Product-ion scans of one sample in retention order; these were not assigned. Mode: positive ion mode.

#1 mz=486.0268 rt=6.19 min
strong (>30%): 195.025 339.018 340.023 348.022 349.023 428.854 446.858 486.026
medium (5-30%): 122.108 194.930 202.018 213.995 307.353 464.870

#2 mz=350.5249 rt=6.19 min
strong (>30%): 195.023 339.015 340.011 348.021
medium (5-30%): 105.021 140.030 154.007 213.997 232.011 263.023 272.025 315.134 338.897 349.024

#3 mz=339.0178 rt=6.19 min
strong (>30%): 337.103
medium (5-30%): 141.014 157.099 175.042 196.894 222.962 288.908 294.926 300.097 308.902 309.908 316.890 337.145 337.212

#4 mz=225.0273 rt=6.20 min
strong (>30%): 138.034 141.013 162.001 184.970 202.010 211.016 212.016 214.022
medium (5-30%): 134.992 200.090 201.001 211.978 221.007 221.147

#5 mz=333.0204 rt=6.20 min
strong (>30%): 333.017
medium (5-30%): 120.008 149.062 150.059 227.198 236.907 247.005 255.882 269.997 272.894 308.905 309.899 312.923 331.212

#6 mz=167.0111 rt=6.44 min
strong (>30%): 84.958 162.007
medium (5-30%): 102.968 125.082 125.985 135.065 136.977 143.990 149.008 162.093

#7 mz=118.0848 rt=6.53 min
strong (>30%): 118.086
medium (5-30%): 97.000

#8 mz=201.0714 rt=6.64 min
strong (>30%): 176.974 178.063 187.059 201.073
medium (5-30%): 84.958 117.954 131.049 140.954 158.961 174.982 176.955 178.044 190.068 199.045

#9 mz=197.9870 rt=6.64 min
strong (>30%): 174.970
medium (5-30%): 112.989 124.999 137.136 147.041 156.964 157.024 158.961 175.092 176.979 185.078 186.089 192.982 194.942

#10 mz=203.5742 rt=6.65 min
strong (>30%): 178.057 187.063 201.071
medium (5-30%): 115.057 121.028 160.043 169.048 181.061 183.025 184.164 189.052 190.065 192.066 199.068

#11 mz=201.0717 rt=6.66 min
strong (>30%): 176.976 178.053 187.062
medium (5-30%): 130.032 135.954 153.074 162.042 169.055 172.021 172.040 182.920 188.088 194.984 201.069

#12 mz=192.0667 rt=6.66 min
strong (>30%): 178.057 187.060
medium (5-30%): 126.035 128.984 148.085 169.051 170.046 173.042 178.026 186.987 187.037 188.065 189.113 190.064

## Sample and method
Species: Citrus sinensis
MS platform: maXis 4G
Preparation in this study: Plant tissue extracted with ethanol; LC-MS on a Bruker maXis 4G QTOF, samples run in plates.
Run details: material: Leaf; hlb disease rating: 3.5; strain: Temple; genotype: rootstock: Cleopatra Mandarin
Title: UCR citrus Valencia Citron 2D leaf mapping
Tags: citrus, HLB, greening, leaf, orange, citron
